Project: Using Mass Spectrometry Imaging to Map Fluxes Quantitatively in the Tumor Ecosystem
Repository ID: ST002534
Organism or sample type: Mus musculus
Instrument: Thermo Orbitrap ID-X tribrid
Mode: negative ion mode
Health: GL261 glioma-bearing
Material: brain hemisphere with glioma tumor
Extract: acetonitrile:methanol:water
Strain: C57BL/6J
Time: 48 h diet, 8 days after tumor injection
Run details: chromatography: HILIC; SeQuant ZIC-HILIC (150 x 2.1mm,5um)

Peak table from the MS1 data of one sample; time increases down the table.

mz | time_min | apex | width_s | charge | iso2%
114.056 | 3.87 | 2.6e3 | 24 | - | -
516.319 | 3.90 | 1.3e4 | 12 | 1 | -
71.014 | 3.90 | 1.2e4 | 12 | - | -
347.025 | 3.90 | 1.2e4 | 15 | - | -
398.255 | 3.90 | 9.8e3 | 22 | - | -
88.040 | 3.90 | 9.0e3 | 10 | - | -
239.140 | 3.90 | 7.9e3 | 76 | - | -
625.040 | 3.90 | 7.4e3 | 10 | - | -
162.982 | 3.90 | 4.9e3 | 19 | - | -
364.271 | 3.90 | 4.3e3 | 7 | - | -
175.025 | 3.90 | 4.2e3 | 17 | - | -
101.024 | 3.93 | 2.5e4 | 12 | - | -
147.030 | 3.93 | 1.3e4 | 19 | - | -
531.348 | 3.93 | 5.3e3 | 25 | - | -
87.045 | 3.93 | 4.2e3 | 14 | - | -
136.892 | 3.95 | 1.9e4 | 8 | - | -
96.970 | 3.95 | 1.9e4 | 8 | - | -
87.009 | 3.95 | 8.8e3 | 29 | - | -
237.025 | 3.95 | 4.6e3 | 43 | - | -
413.301 | 3.95 | 3.2e3 | 15 | - | -
174.012 | 3.95 | 2.3e3 | 7 | - | -
343.068 | 3.95 | 2.2e3 | 12 | - | -
78.974 | 3.95 | 1.6e3 | 31 | - | -
108.020 | 3.98 | 2.5e4 | 12 | - | -
158.118 | 3.98 | 7.9e3 | 10 | - | -
765.555 | 3.98 | 7.2e3 | 15 | 1 | 33
152.023 | 3.98 | 6.9e3 | 14 | - | -
100.986 | 3.98 | 6.3e3 | 34 | - | -
208.982 | 3.98 | 4.6e3 | 29 | - | -
657.433 | 3.98 | 3.0e3 | 12 | - | -
78.706 | 3.98 | 2.9e3 | 14 | - | -
269.249 | 3.98 | 2.7e3 | 17 | - | -
88.004 | 3.98 | 2.4e3 | 12 | - | -
134.865 | 3.98 | 2.3e3 | 12 | - | -
129.092 | 3.98 | 2.3e3 | 28 | - | -
125.900 | 4.01 | 1.3e4 | 19 | - | -
202.108 | 4.01 | 1.3e4 | 15 | - | -
629.401 | 4.01 | 1.2e4 | 17 | 1 | -
342.567 | 4.01 | 1.1e4 | 10 | - | -
135.030 | 4.01 | 1.0e4 | 10 | - | -
99.926 | 4.01 | 7.7e3 | 33 | - | -
75.009 | 4.01 | 5.9e3 | 10 | - | -
625.290 | 4.01 | 4.7e3 | 21 | - | -
227.165 | 4.01 | 3.7e3 | 12 | - | -
160.949 | 4.01 | 2.0e3 | 9 | - | -
143.035 | 4.01 | 1.9e3 | 40 | - | -
192.033 | 4.01 | 1.8e3 | 12 | - | -
226.993 | 4.04 | 2.8e4 | 12 | - | -
384.267 | 4.04 | 2.3e4 | 26 | 1 | 35
98.967 | 4.04 | 1.7e4 | 9 | - | -
264.109 | 4.04 | 1.6e4 | 9 | - | -
430.291 | 4.04 | 1.6e4 | 24 | 1 | -
104.043 | 4.04 | 1.6e4 | 24 | - | -
226.991 | 4.04 | 1.0e4 | 28 | - | -
125.899 | 4.04 | 9.8e3 | 26 | - | -
204.088 | 4.04 | 8.1e3 | 14 | - | -
350.109 | 4.04 | 8.0e3 | 19 | - | -
88.040 | 4.04 | 7.6e3 | 24 | - | -
160.098 | 4.04 | 7.6e3 | 19 | - | -
173.057 | 4.04 | 7.2e3 | 9 | - | -
127.897 | 4.04 | 6.5e3 | 29 | - | -
398.283 | 4.04 | 6.5e3 | 24 | - | -
152.048 | 4.04 | 5.7e3 | 7 | - | -
281.089 | 4.04 | 5.0e3 | 15 | - | -
625.540 | 4.04 | 5.0e3 | 14 | - | -
101.061 | 4.04 | 4.5e3 | 10 | - | -
603.378 | 4.04 | 2.9e3 | 7 | - | -
739.529 | 4.04 | 2.2e3 | 15 | - | -
399.258 | 4.04 | 2.0e3 | 19 | - | -
131.091 | 4.07 | 2.5e4 | 12 | - | -
357.120 | 4.07 | 1.3e4 | 14 | 1 | -
116.072 | 4.07 | 1.1e4 | 14 | - | -
162.077 | 4.07 | 4.9e3 | 14 | - | -
506.166 | 4.07 | 4.9e3 | 10 | - | -
188.093 | 4.07 | 3.9e3 | 12 | - | -
269.073 | 4.07 | 3.8e3 | 12 | - | -
634.374 | 4.07 | 3.8e3 | 14 | - | -
187.003 | 4.07 | 3.7e3 | 15 | - | -
134.074 | 4.07 | 2.3e3 | 17 | - | -
238.085 | 4.07 | 2.2e3 | 10 | - | -
110.025 | 4.07 | 2.1e3 | 33 | - | -
201.113 | 4.07 | 2.0e3 | 17 | - | -
274.062 | 4.07 | 1.8e3 | 16 | - | -
112.052 | 4.10 | 2.7e4 | 9 | - | -
142.998 | 4.10 | 1.8e4 | 19 | - | -
606.343 | 4.10 | 1.4e4 | 14 | 1 | -
98.025 | 4.10 | 4.8e3 | 10 | - | -
470.189 | 4.10 | 4.0e3 | 10 | - | -
714.014 | 4.10 | 4.0e3 | 24 | - | -
616.372 | 4.10 | 3.1e3 | 12 | - | -
178.064 | 4.10 | 3.0e3 | 10 | - | -
121.050 | 4.10 | 2.8e3 | 16 | - | -
113.024 | 4.10 | 2.6e3 | 21 | - | -
92.025 | 4.13 | 8.6e3 | 12 | - | -
178.051 | 4.13 | 5.3e3 | 54 | - | -
289.056 | 4.13 | 4.6e3 | 14 | - | -
92.928 | 4.13 | 4.0e3 | 10 | - | -
196.065 | 4.13 | 3.2e3 | 10 | - | -
135.895 | 4.15 | 2.2e4 | 14 | 1 | -
535.155 | 4.15 | 1.5e4 | 10 | 1 | -
173.057 | 4.15 | 1.4e4 | 9 | - | -
791.582 | 4.15 | 5.5e3 | 7 | - | -
242.044 | 4.15 | 3.8e3 | 9 | - | -
136.863 | 4.15 | 2.6e3 | 17 | - | -
670.353 | 4.15 | 2.2e3 | 14 | - | -
82.030 | 4.15 | 2.1e3 | 37 | - | -
256.086 | 4.15 | 1.4e3 | 23 | - | -
571.131 | 4.18 | 2.1e4 | 9 | 1 | 30
128.035 | 4.18 | 1.6e4 | 79 | - | -
230.103 | 4.18 | 1.4e4 | 10 | - | -
132.900 | 4.18 | 9.3e3 | 15 | - | -
267.062 | 4.18 | 9.1e3 | 9 | 1 | -
92.022 | 4.18 | 6.6e3 | 19 | - | -
121.029 | 4.18 | 6.6e3 | 14 | - | -
350.255 | 4.18 | 5.8e3 | 26 | - | -
325.032 | 4.18 | 5.6e3 | 10 | - | -
608.340 | 4.18 | 5.4e3 | 12 | 1 | -
670.346 | 4.18 | 4.2e3 | 9 | - | -
267.092 | 4.18 | 3.0e3 | 19 | - | -
615.036 | 4.18 | 3.0e3 | 14 | - | -
233.078 | 4.18 | 2.9e3 | 12 | - | -
397.080 | 4.18 | 2.9e3 | 10 | - | -
304.047 | 4.18 | 2.8e3 | 10 | - | -
247.004 | 4.18 | 2.5e3 | 14 | - | -
478.160 | 4.18 | 1.7e3 | 7 | - | -
160.061 | 4.18 | 1.5e3 | 21 | - | -
642.320 | 4.21 | 1.2e4 | 16 | 1 | 63
78.967 | 4.21 | 7.0e3 | 14 | - | -
140.986 | 4.21 | 6.8e3 | 23 | - | -
209.989 | 4.21 | 5.0e3 | 22 | - | -
94.925 | 4.21 | 4.7e3 | 14 | - | -
399.077 | 4.21 | 2.4e3 | 12 | - | -
327.029 | 4.21 | 2.4e3 | 10 | - | -
132.868 | 4.24 | 1.9e4 | 10 | - | -
136.890 | 4.24 | 1.1e4 | 9 | - | -
187.098 | 4.24 | 9.9e3 | 12 | - | -
226.009 | 4.24 | 5.6e3 | 10 | - | -
245.007 | 4.24 | 5.3e3 | 16 | - | -
614.286 | 4.24 | 4.6e3 | 21 | 2 | -
167.837 | 4.24 | 4.4e3 | 16 | - | -
819.386 | 4.24 | 4.3e3 | 17 | - | -
614.786 | 4.24 | 4.2e3 | 17 | - | -
621.544 | 4.24 | 3.8e3 | 14 | - | -
621.292 | 4.24 | 2.7e3 | 30 | 2 | -
144.045 | 4.24 | 2.0e3 | 12 | - | -
264.088 | 4.24 | 1.7e3 | 7 | - | -
157.087 | 4.24 | 1.3e3 | 40 | - | -
149.045 | 4.27 | 2.2e4 | 9 | - | -
197.808 | 4.27 | 1.6e4 | 21 | - | -
96.969 | 4.27 | 1.5e4 | 12 | - | -
119.035 | 4.27 | 1.3e4 | 9 | - | -
112.988 | 4.27 | 1.2e4 | 19 | - | -
132.030 | 4.27 | 9.8e3 | 9 | - | -
137.892 | 4.27 | 9.3e3 | 21 | - | -
614.538 | 4.27 | 8.8e3 | 17 | - | -
196.065 | 4.27 | 6.6e3 | 14 | - | -
154.947 | 4.27 | 6.5e3 | 14 | - | -
312.908 | 4.27 | 5.8e3 | 18 | - | -
209.934 | 4.27 | 4.3e3 | 18 | - | -
136.033 | 4.27 | 4.1e3 | 7 | - | -
259.130 | 4.27 | 4.1e3 | 12 | - | -
169.834 | 4.27 | 3.7e3 | 17 | - | -
820.053 | 4.27 | 3.3e3 | 14 | - | -
314.905 | 4.27 | 2.6e3 | 18 | - | -
155.865 | 4.27 | 1.7e3 | 12 | - | -
135.895 | 4.30 | 2.5e4 | 16 | - | -
111.009 | 4.30 | 2.3e4 | 12 | - | -
92.928 | 4.30 | 1.8e4 | 11 | - | -
195.811 | 4.30 | 1.4e4 | 24 | - | -
402.270 | 4.30 | 1.3e4 | 12 | 1 | 70
83.025 | 4.30 | 1.2e4 | 11 | - | -
132.900 | 4.30 | 1.0e4 | 9 | - | -
71.014 | 4.30 | 9.8e3 | 12 | - | -
246.057 | 4.30 | 9.3e3 | 18 | - | -
131.091 | 4.30 | 8.2e3 | 11 | - | -
124.988 | 4.30 | 6.6e3 | 12 | - | -
288.909 | 4.30 | 4.0e3 | 12 | - | -
378.232 | 4.30 | 3.8e3 | 19 | - | -
248.054 | 4.30 | 3.3e3 | 12 | - | -
288.778 | 4.30 | 3.2e3 | 21 | - | -
130.957 | 4.30 | 2.9e3 | 9 | - | -
302.066 | 4.30 | 2.9e3 | 7 | - | -
153.868 | 4.30 | 2.7e3 | 23 | - | -
171.832 | 4.30 | 2.5e3 | 12 | - | -
132.954 | 4.30 | 2.0e3 | 9 | - | -
138.890 | 4.30 | 2.0e3 | 12 | - | -
327.057 | 4.33 | 2.2e4 | 9 | 1 | -
179.056 | 4.33 | 1.7e4 | 9 | - | -
94.925 | 4.33 | 1.2e4 | 9 | - | -
199.805 | 4.33 | 1.1e4 | 11 | - | -
163.061 | 4.33 | 1.0e4 | 9 | - | -
187.061 | 4.33 | 7.9e3 | 7 | - | -
75.009 | 4.33 | 7.7e3 | 12 | - | -
117.019 | 4.33 | 4.2e3 | 25 | - | -
239.004 | 4.33 | 3.9e3 | 12 | - | -
205.083 | 4.33 | 2.8e3 | 14 | - | -
118.952 | 4.33 | 2.4e3 | 24 | - | -
163.025 | 4.33 | 2.4e3 | 11 | - | -
330.919 | 4.33 | 2.3e3 | 12 | - | -
207.051 | 4.33 | 2.2e3 | 18 | - | -
74.962 | 4.33 | 2.2e3 | 23 | - | -
316.981 | 4.33 | 2.2e3 | 7 | - | -
162.839 | 4.33 | 2.1e3 | 12 | - | -
201.802 | 4.33 | 1.9e3 | 7 | - | -
308.995 | 4.33 | 1.5e3 | 7 | - | -
266.090 | 4.36 | 1.7e4 | 12 | - | -
210.932 | 4.36 | 1.5e4 | 18 | - | -
199.038 | 4.36 | 1.2e4 | 9 | - | -
181.028 | 4.36 | 1.1e4 | 7 | - | -
148.042 | 4.36 | 7.8e3 | 13 | - | -
201.035 | 4.36 | 4.1e3 | 9 | - | -
336.060 | 4.36 | 2.7e3 | 9 | - | -
68.996 | 4.36 | 1.7e3 | 29 | - | -
426.277 | 4.39 | 2.3e4 | 13 | - | -
286.912 | 4.39 | 6.5e3 | 14 | - | -
194.906 | 4.39 | 4.6e3 | 16 | - | -
614.539 | 4.39 | 3.3e3 | 11 | - | -
189.040 | 4.39 | 2.2e3 | 9 | - | -
113.036 | 4.39 | 1.6e3 | 43 | - | -
147.030 | 4.42 | 2.6e4 | 18 | - | -
181.029 | 4.42 | 2.3e4 | 9 | - | -
112.052 | 4.42 | 1.9e4 | 85 | 1 | -
83.025 | 4.42 | 1.3e4 | 39 | - | -
121.029 | 4.42 | 5.1e3 | 65 | - | -
604.285 | 4.42 | 4.9e3 | 18 | - | -
180.059 | 4.42 | 4.4e3 | 13 | - | -
99.020 | 4.42 | 4.0e3 | 27 | - | -
209.067 | 4.42 | 3.3e3 | 11 | - | -
255.229 | 4.42 | 2.6e3 | 9 | - | -
88.004 | 4.42 | 2.4e3 | 16 | - | -
136.040 | 4.42 | 2.0e3 | 28 | - | -
171.077 | 4.42 | 2.0e3 | 11 | - | -
79.957 | 4.42 | 1.6e3 | 35 | - | -
256.060 | 4.42 | 1.5e3 | 13 | - | -
241.217 | 4.42 | 1.5e3 | 18 | - | -
197.958 | 4.42 | 1.4e3 | 61 | - | -
305.081 | 4.42 | 1.4e3 | 7 | - | -
223.082 | 4.42 | 1.4e3 | 9 | - | -
111.009 | 4.45 | 2.1e4 | 20 | 1 | -
85.030 | 4.45 | 1.3e4 | 83 | - | -
71.014 | 4.45 | 1.1e4 | 18 | - | -
144.975 | 4.45 | 8.9e3 | 26 | - | -
157.123 | 4.45 | 6.8e3 | 30 | 1 | -
211.039 | 4.45 | 3.4e3 | 11 | - | -
93.019 | 4.45 | 3.3e3 | 7 | - | -
175.072 | 4.45 | 3.2e3 | 15 | - | -
87.003 | 4.45 | 2.5e3 | 25 | - | -
145.062 | 4.45 | 2.4e3 | 18 | - | -
347.026 | 4.45 | 2.3e3 | 7 | - | -
164.064 | 4.45 | 2.0e3 | 9 | - | -
133.014 | 4.45 | 1.7e3 | 25 | - | -
246.110 | 4.45 | 1.6e3 | 13 | - | -
538.303 | 4.45 | 1.5e3 | 9 | - | -
322.009 | 4.48 | 1.0e4 | 9 | - | -
130.931 | 4.48 | 7.3e3 | 13 | - | -
88.040 | 4.48 | 7.2e3 | 9 | - | -
198.954 | 4.48 | 6.4e3 | 16 | - | -
340.071 | 4.48 | 5.7e3 | 9 | - | -
114.936 | 4.48 | 5.5e3 | 11 | - | -
383.047 | 4.48 | 4.3e3 | 22 | - | -
708.686 | 4.48 | 4.1e3 | 11 | - | -
117.929 | 4.48 | 3.9e3 | 63 | - | -
80.965 | 4.48 | 3.6e3 | 46 | - | -
253.032 | 4.48 | 3.2e3 | 22 | - | -
604.031 | 4.48 | 3.0e3 | 16 | - | -
365.036 | 4.48 | 2.5e3 | 15 | - | -
371.084 | 4.48 | 2.1e3 | 7 | - | -
439.327 | 4.48 | 2.0e3 | 17 | - | -
283.030 | 4.48 | 2.0e3 | 15 | - | -
232.026 | 4.48 | 1.9e3 | 9 | - | -
223.028 | 4.48 | 1.8e3 | 18 | - | -
322.060 | 4.48 | 1.7e3 | 7 | - | -
225.099 | 4.48 | 1.6e3 | 7 | - | -
75.962 | 4.51 | 1.8e4 | 51 | - | -
222.098 | 4.51 | 7.1e3 | 13 | - | -
78.967 | 4.51 | 6.5e3 | 22 | - | -
83.014 | 4.51 | 3.7e3 | 18 | - | -
194.940 | 4.51 | 3.2e3 | 11 | - | -
275.935 | 4.51 | 2.0e3 | 43 | - | -
175.061 | 4.51 | 1.6e3 | 18 | - | -
364.984 | 4.51 | 1.5e3 | 9 | - | -
604.037 | 4.54 | 5.2e3 | 20 | 2 | -
805.384 | 4.54 | 2.5e3 | 11 | 3 | -
176.929 | 4.54 | 2.3e3 | 13 | - | -
283.079 | 4.54 | 2.1e3 | 15 | - | -
452.340 | 4.54 | 1.9e3 | 28 | - | -
165.040 | 4.57 | 8.3e3 | 13 | - | -
252.066 | 4.57 | 6.5e3 | 11 | - | -
172.955 | 4.57 | 5.8e3 | 7 | - | -
603.785 | 4.57 | 5.5e3 | 15 | 2 | -
216.099 | 4.57 | 2.2e3 | 11 | - | -
131.046 | 4.57 | 1.9e3 | 9 | - | -
215.092 | 4.57 | 1.5e3 | 17 | - | -
611.045 | 4.57 | 1.4e3 | 17 | - | -
88.040 | 4.60 | 9.9e3 | 15 | - | -
99.926 | 4.60 | 7.2e3 | 30 | - | -
116.050 | 4.60 | 6.9e3 | 7 | - | -
91.040 | 4.60 | 2.3e3 | 7 | - | -
256.020 | 4.60 | 2.0e3 | 22 | - | -
77.970 | 4.63 | 1.0e4 | 43 | - | -
123.045 | 4.63 | 6.8e3 | 7 | - | -
401.057 | 4.63 | 2.7e3 | 24 | - | -
91.030 | 4.63 | 2.7e3 | 37 | - | -
288.084 | 4.63 | 2.1e3 | 9 | - | -
134.895 | 4.63 | 2.1e3 | 7 | - | -
332.125 | 4.63 | 2.0e3 | 9 | - | -
142.066 | 4.63 | 2.0e3 | 11 | - | -
160.949 | 4.63 | 1.9e3 | 61 | - | -
254.982 | 4.63 | 1.8e3 | 15 | - | -
94.030 | 4.63 | 1.6e3 | 46 | - | -
254.007 | 4.63 | 1.5e3 | 13 | - | -
287.052 | 4.66 | 2.5e4 | 9 | 1 | -
209.030 | 4.66 | 1.9e4 | 35 | - | -
173.957 | 4.66 | 7.4e3 | 18 | - | -
111.020 | 4.66 | 7.1e3 | 9 | - | -
242.075 | 4.66 | 6.8e3 | 7 | - | -
225.065 | 4.66 | 6.7e3 | 13 | - | -
152.996 | 4.66 | 5.2e3 | 7 | - | -
264.060 | 4.66 | 4.2e3 | 9 | - | -
110.036 | 4.66 | 4.0e3 | 15 | - | -
163.025 | 4.66 | 3.8e3 | 15 | - | -
153.030 | 4.66 | 3.4e3 | 11 | - | -
203.078 | 4.66 | 2.9e3 | 9 | - | -
377.047 | 4.66 | 2.5e3 | 11 | - | -
109.041 | 4.66 | 2.5e3 | 11 | - | -
255.229 | 4.66 | 1.9e3 | 19 | - | -
293.130 | 4.66 | 1.7e3 | 9 | - | -
94.001 | 4.66 | 1.6e3 | 65 | - | -
328.964 | 4.66 | 1.5e3 | 28 | - | -
125.001 | 4.66 | 1.4e3 | 17 | - | -
283.069 | 4.69 | 5.1e3 | 11 | - | -
195.906 | 4.69 | 2.8e3 | 18 | - | -
105.936 | 4.69 | 2.8e3 | 17 | - | -
93.009 | 4.69 | 2.3e3 | 48 | - | -
265.045 | 4.69 | 1.4e3 | 9 | - | -
123.045 | 4.72 | 3.0e4 | 9 | 1 | -
78.959 | 4.72 | 1.9e4 | 39 | - | -
327.057 | 4.72 | 1.5e4 | 11 | 1 | -
308.995 | 4.72 | 9.1e3 | 11 | - | -
100.986 | 4.72 | 7.5e3 | 26 | - | -
75.009 | 4.72 | 7.1e3 | 9 | - | -
316.981 | 4.72 | 7.1e3 | 13 | - | -
239.004 | 4.72 | 7.0e3 | 11 | - | -
194.940 | 4.72 | 5.6e3 | 13 | - | -
145.014 | 4.72 | 4.2e3 | 20 | - | -
334.992 | 4.72 | 2.9e3 | 11 | - | -
205.072 | 4.72 | 2.6e3 | 13 | - | -
74.025 | 4.72 | 2.5e3 | 20 | - | -
315.984 | 4.72 | 2.5e3 | 9 | - | -
191.056 | 4.72 | 1.9e3 | 7 | - | -
376.118 | 4.72 | 1.8e3 | 11 | - | -
394.958 | 4.72 | 1.6e3 | 9 | - | -
238.007 | 4.72 | 1.5e3 | 11 | - | -
216.088 | 4.76 | 7.1e3 | 11 | 1 | -
87.003 | 4.76 | 2.7e3 | 19 | - | -
181.072 | 4.76 | 1.6e3 | 26 | - | -
194.906 | 4.79 | 2.6e4 | 54 | - | -
165.040 | 4.79 | 2.5e4 | 7 | 1 | 9
116.071 | 4.79 | 9.1e3 | 7 | - | -
173.957 | 4.79 | 7.4e3 | 15 | - | -
130.931 | 4.79 | 7.2e3 | 24 | - | -
272.883 | 4.79 | 4.7e3 | 47 | - | -
190.051 | 4.79 | 4.3e3 | 9 | - | -
364.984 | 4.79 | 2.3e3 | 19 | - | -
370.869 | 4.79 | 2.0e3 | 30 | - | -
227.045 | 4.79 | 1.5e3 | 9 | - | -
277.931 | 4.79 | 1.5e3 | 31 | - | -
386.972 | 4.79 | 1.4e3 | 9 | - | -
96.977 | 4.82 | 2.3e4 | 20 | - | -
78.967 | 4.82 | 6.3e3 | 15 | - | -
75.009 | 4.82 | 5.9e3 | 17 | - | -
198.954 | 4.82 | 5.4e3 | 45 | - | -
455.098 | 4.82 | 3.2e3 | 13 | - | -
195.906 | 4.82 | 3.1e3 | 36 | - | -
146.082 | 4.82 | 2.1e3 | 9 | - | -
382.996 | 4.82 | 2.0e3 | 34 | - | -
210.998 | 4.82 | 2.0e3 | 7 | - | -
442.962 | 4.82 | 1.9e3 | 39 | - | -
233.078 | 4.82 | 1.8e3 | 15 | - | -
178.963 | 4.82 | 1.4e3 | 37 | - | -
234.922 | 4.82 | 1.4e3 | 22 | - | -
151.061 | 4.85 | 7.2e3 | 7 | - | -
167.018 | 4.85 | 7.2e3 | 17 | - | -
313.931 | 4.85 | 3.7e3 | 49 | - | -
117.075 | 4.85 | 3.0e3 | 6 | - | -
482.350 | 4.85 | 3.0e3 | 26 | - | -
384.967 | 4.85 | 1.5e3 | 11 | - | -
80.917 | 4.85 | 1.4e3 | 48 | - | -
124.015 | 4.88 | 4.6e3 | 11 | - | -
149.045 | 4.88 | 3.1e3 | 7 | - | -
145.050 | 4.88 | 1.7e3 | 24 | - | -
130.051 | 4.88 | 1.7e3 | 53 | - | -
335.049 | 4.91 | 3.0e4 | 9 | 1 | -
168.024 | 4.91 | 1.6e4 | 7 | 1 | -
185.012 | 4.91 | 8.6e3 | 11 | - | -
117.075 | 4.91 | 7.9e3 | 9 | - | -
189.003 | 4.91 | 6.6e3 | 9 | - | -
310.902 | 4.91 | 5.7e3 | 49 | - | -
359.048 | 4.91 | 5.3e3 | 13 | - | -
105.936 | 4.91 | 5.1e3 | 11 | - | -
